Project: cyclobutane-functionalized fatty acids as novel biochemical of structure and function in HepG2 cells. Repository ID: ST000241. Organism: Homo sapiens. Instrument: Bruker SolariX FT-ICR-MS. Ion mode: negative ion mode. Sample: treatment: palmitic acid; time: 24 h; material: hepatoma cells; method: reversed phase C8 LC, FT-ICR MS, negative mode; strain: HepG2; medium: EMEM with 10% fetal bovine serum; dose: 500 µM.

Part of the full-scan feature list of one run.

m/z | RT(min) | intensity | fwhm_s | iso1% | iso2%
671.068 | 41.61 | 1.2e5 | 55 | - | -
714.492 | 41.65 | 1.2e5 | 8 | - | -
740.508 | 41.67 | 1.1e5 | 19 | - | -
750.512 | 41.74 | 8.7e4 | 13 | - | -
776.508 | 41.79 | 9.5e4 | 4 | - | -
258.858 | 41.79 | 8.0e4 | 143 | - | -
981.100 | 41.80 | 1.2e5 | 10 | - | -
742.523 | 41.80 | 8.7e4 | 7 | - | -
870.524 | 41.86 | 1.3e5 | 52 | - | -
749.564 | 41.88 | 9.3e4 | 9 | - | -
459.196 | 41.89 | 8.4e4 | 8 | - | -
740.508 | 41.91 | 8.7e4 | 5 | - | -
854.569 | 42.13 | 1.2e5 | 22 | - | -
742.523 | 42.13 | 1.0e5 | 22 | - | -
793.516 | 42.15 | 1.3e5 | 86 | - | -
767.525 | 42.21 | 9.6e4 | 6 | - | -
751.518 | 42.22 | 9.5e4 | 6 | - | -
750.512 | 42.22 | 9.0e4 | 24 | - | -
747.549 | 42.22 | 8.0e4 | 9 | - | -
459.196 | 42.24 | 8.1e4 | 7 | - | -
804.544 | 42.30 | 1.2e5 | 21 | - | -
767.525 | 42.34 | 8.7e4 | 9 | - | -
854.570 | 42.42 | 1.3e5 | 18 | - | -
776.508 | 42.49 | 1.1e5 | 23 | - | -
740.509 | 42.57 | 1.0e5 | 8 | - | -
804.544 | 42.64 | 1.3e5 | 13 | - | -
807.575 | 42.67 | 8.7e4 | 4 | - | -
767.525 | 42.68 | 1.0e5 | 21 | - | -
981.100 | 42.68 | 9.0e4 | 5 | - | -
764.506 | 42.70 | 1.3e5 | 50 | - | -
742.523 | 42.73 | 1.2e5 | 22 | - | -
827.084 | 42.77 | 1.4e5 | 25 | - | -
750.513 | 42.83 | 1.1e5 | 11 | - | -
714.493 | 42.85 | 6.9e4 | 6 | - | -
740.509 | 42.86 | 1.1e5 | 9 | - | -
981.100 | 43.00 | 1.1e5 | 12 | - | -
1399.897 | 43.01 | 1.0e5 | 5 | - | -
749.565 | 43.01 | 9.6e4 | 4 | - | -
776.508 | 43.12 | 1.0e5 | 13 | - | -
804.543 | 43.13 | 9.9e4 | 13 | - | -
258.858 | 43.18 | 7.0e4 | 44 | - | -
807.575 | 43.22 | 1.1e5 | 6 | - | -
740.508 | 43.25 | 1.2e5 | 13 | - | -
1425.913 | 43.30 | 1.2e5 | 17 | 127 | -
870.525 | 43.34 | 1.1e5 | 23 | - | -
857.654 | 43.34 | 9.3e4 | 17 | - | -
714.493 | 43.37 | 1.0e5 | 65 | - | -
671.068 | 43.39 | 1.3e5 | 60 | - | -
776.508 | 43.40 | 1.0e5 | 13 | - | -
742.523 | 43.42 | 1.0e5 | 5 | - | -
807.576 | 43.49 | 7.8e4 | 5 | - | -
832.588 | 43.52 | 9.1e4 | 4 | - | -
857.652 | 43.60 | 1.0e5 | 8 | - | -
459.197 | 43.63 | 8.1e4 | 13 | - | -
750.511 | 43.66 | 9.3e4 | 10 | - | -
1427.924 | 43.71 | 1.0e5 | 6 | - | -
793.516 | 43.74 | 1.4e5 | 52 | - | -
804.544 | 43.76 | 1.2e5 | 19 | - | -
819.530 | 43.76 | 7.8e4 | 6 | - | -
742.524 | 43.82 | 8.5e4 | 15 | - | -
832.587 | 43.82 | 7.6e4 | 13 | - | -
649.678 | 43.82 | 6.6e4 | 7 | - | -
767.526 | 43.86 | 6.1e4 | 7 | - | -
827.083 | 43.88 | 1.4e5 | 61 | - | -
802.561 | 43.88 | 8.0e4 | 8 | - | -
857.654 | 43.91 | 1.1e5 | 13 | - | -
870.525 | 44.00 | 1.2e5 | 19 | - | -
1371.874 | 44.01 | 1.2e5 | 5 | - | -
716.509 | 44.03 | 9.6e4 | 13 | - | -
776.508 | 44.03 | 8.4e4 | 8 | - | -
741.509 | 44.04 | 8.0e4 | 9 | - | -
845.514 | 44.06 | 1.0e5 | 11 | - | -
749.565 | 44.06 | 9.3e4 | 15 | - | -
747.549 | 44.09 | 9.5e4 | 7 | - | -
804.559 | 44.16 | 1.2e5 | 27 | - | -
805.560 | 44.16 | 1.0e5 | 14 | - | -
764.506 | 44.18 | 1.3e5 | 47 | - | -
807.576 | 44.19 | 1.1e5 | 14 | - | -
819.529 | 44.21 | 9.5e4 | 9 | - | -
1372.882 | 44.21 | 9.4e4 | 9 | - | -
459.196 | 44.24 | 7.1e4 | 8 | - | -
671.068 | 44.25 | 1.1e5 | 8 | - | -
742.522 | 44.25 | 8.5e4 | 4 | - | -
767.526 | 44.27 | 1.2e5 | 9 | - | -
870.525 | 44.27 | 1.1e5 | 6 | - | -
776.508 | 44.30 | 9.4e4 | 20 | - | -
715.497 | 44.33 | 6.8e4 | 4 | - | -
714.493 | 44.45 | 9.1e4 | 12 | - | -
649.701 | 44.45 | 6.2e4 | 6 | - | -
793.516 | 44.46 | 1.1e5 | 46 | - | -
764.506 | 44.51 | 9.3e4 | 14 | - | -
805.561 | 44.51 | 9.0e4 | 13 | - | -
671.068 | 44.52 | 1.2e5 | 9 | - | -
750.511 | 44.52 | 9.1e4 | 16 | - | -
870.524 | 44.55 | 1.2e5 | 7 | - | -
807.575 | 44.60 | 1.0e5 | 22 | - | -
714.493 | 44.63 | 8.9e4 | 10 | - | -
749.564 | 44.67 | 9.6e4 | 7 | - | -
1402.916 | 44.74 | 9.9e4 | 5 | - | -
650.209 | 44.74 | 9.2e4 | 7 | - | -
258.858 | 44.83 | 5.3e4 | 4 | - | -
716.509 | 44.85 | 1.2e5 | 22 | - | -
857.654 | 44.86 | 1.1e5 | 22 | - | -
767.525 | 44.89 | 1.3e5 | 10 | - | -
739.496 | 44.89 | 8.0e4 | 5 | - | -
804.544 | 44.92 | 1.2e5 | 34 | - | -
764.506 | 44.94 | 1.1e5 | 11 | - | -
1402.919 | 44.94 | 1.0e5 | 8 | - | -
715.496 | 44.94 | 8.3e4 | 23 | - | -
650.239 | 44.95 | 8.3e4 | 9 | - | -
870.524 | 45.00 | 9.8e4 | 8 | - | -
459.196 | 45.00 | 8.1e4 | 5 | - | -
832.587 | 45.04 | 1.3e5 | 9 | - | -
1448.900 | 45.04 | 7.9e4 | 8 | - | -
716.508 | 45.18 | 1.0e5 | 5 | - | -
845.513 | 45.19 | 9.5e4 | 17 | - | -
739.494 | 45.27 | 8.8e4 | 13 | - | -
805.561 | 45.27 | 8.6e4 | 8 | - | -
855.573 | 45.30 | 1.3e5 | 22 | - | -
776.545 | 45.30 | 8.0e4 | 5 | - | -
1402.913 | 45.31 | 1.2e5 | 9 | - | -
870.524 | 45.31 | 1.1e5 | 28 | - | -
807.575 | 45.33 | 1.4e5 | 35 | - | -
793.515 | 45.34 | 1.1e5 | 7 | - | -
671.068 | 45.36 | 1.2e5 | 30 | - | -
804.558 | 45.37 | 1.4e5 | 5 | - | -
1422.884 | 45.43 | 1.1e5 | 7 | - | -
1428.925 | 45.52 | 1.2e5 | 6 | - | -
981.100 | 45.60 | 1.1e5 | 6 | - | -
776.508 | 45.60 | 7.3e4 | 7 | - | -
716.508 | 45.64 | 9.0e4 | 10 | - | -
742.523 | 45.70 | 1.2e5 | 35 | - | -
749.564 | 45.70 | 9.1e4 | 4 | - | -
1428.924 | 45.73 | 1.0e5 | 7 | - | -
750.513 | 45.76 | 8.0e4 | 7 | - | -
764.506 | 45.86 | 1.0e5 | 47 | - | -
857.653 | 45.91 | 1.0e5 | 14 | - | -
1452.931 | 45.92 | 1.1e5 | 7 | - | -
767.524 | 45.95 | 1.1e5 | 22 | - | -
258.858 | 45.97 | 6.8e4 | 30 | - | -
740.508 | 46.04 | 1.4e5 | 84 | - | -
981.101 | 46.06 | 1.2e5 | 12 | - | -
764.506 | 46.13 | 1.4e5 | 6 | - | -
832.587 | 46.15 | 9.6e4 | 11 | - | -
870.525 | 46.18 | 1.1e5 | 39 | - | -
716.509 | 46.18 | 9.1e4 | 15 | - | -
258.858 | 46.27 | 5.3e4 | 8 | - | -
740.508 | 46.30 | 1.3e5 | 24 | - | -
671.069 | 46.39 | 1.3e5 | 70 | - | -
750.513 | 46.40 | 8.2e4 | 4 | - | -
819.530 | 46.43 | 1.0e5 | 9 | - | -
804.544 | 46.55 | 1.1e5 | 8 | - | -
827.084 | 46.57 | 1.2e5 | 128 | - | -
764.507 | 46.57 | 7.2e4 | 16 | - | -
870.525 | 46.72 | 1.3e5 | 18 | - | -
778.532 | 46.72 | 1.2e5 | 28 | - | -
742.523 | 46.79 | 1.2e5 | 51 | - | -
807.575 | 46.83 | 1.2e5 | 23 | - | -
857.653 | 46.85 | 1.4e5 | 32 | - | -
714.492 | 46.92 | 1.3e5 | 94 | - | -
832.585 | 46.92 | 9.4e4 | 14 | - | -
858.654 | 46.92 | 8.8e4 | 8 | - | -
804.544 | 46.95 | 9.7e4 | 8 | - | -
740.508 | 47.01 | 1.3e5 | 8 | - | -
870.524 | 47.12 | 8.4e4 | 13 | - | -
857.653 | 47.16 | 1.0e5 | 7 | - | -
650.448 | 47.24 | 8.1e4 | 6 | - | -
778.531 | 47.25 | 1.2e5 | 10 | - | -
767.525 | 47.25 | 1.1e5 | 5 | - | -
738.491 | 47.28 | 9.7e4 | 11 | - | -
742.523 | 47.37 | 1.1e5 | 7 | 58 | -
740.507 | 47.43 | 1.3e5 | 18 | - | -
716.508 | 47.51 | 1.0e5 | 11 | - | -
749.565 | 47.54 | 9.1e4 | 11 | - | -
1426.921 | 47.55 | 1.3e5 | 9 | - | -
738.491 | 47.55 | 1.2e5 | 14 | - | -
804.559 | 47.55 | 1.2e5 | 33 | - | -
740.507 | 47.61 | 1.2e5 | 13 | - | -
742.523 | 47.64 | 1.0e5 | 10 | - | -
778.531 | 47.67 | 1.3e5 | 16 | - | -
870.525 | 47.69 | 9.3e4 | 13 | - | -
807.575 | 47.73 | 1.2e5 | 35 | - | -
832.587 | 47.76 | 1.0e5 | 17 | - | -
857.654 | 47.90 | 8.6e4 | 6 | - | -
981.099 | 47.97 | 1.1e5 | 14 | - | -
855.573 | 48.01 | 8.8e4 | 11 | - | -
740.508 | 48.12 | 1.2e5 | 38 | - | -
832.587 | 48.15 | 9.5e4 | 17 | - | -
807.576 | 48.16 | 1.0e5 | 16 | - | -
671.069 | 48.30 | 1.3e5 | 49 | - | -
1401.911 | 48.30 | 1.3e5 | 38 | - | -
716.508 | 48.31 | 9.7e4 | 13 | - | -
459.197 | 48.33 | 8.7e4 | 4 | - | -
793.516 | 48.40 | 7.7e4 | 10 | - | -
870.524 | 48.42 | 1.3e5 | 9 | - | -
857.653 | 48.42 | 8.0e4 | 18 | - | -
718.524 | 48.43 | 1.0e5 | 8 | - | -
804.543 | 48.51 | 1.0e5 | 8 | - | -
1401.909 | 48.55 | 1.1e5 | 6 | - | -
778.532 | 48.60 | 1.3e5 | 54 | - | -
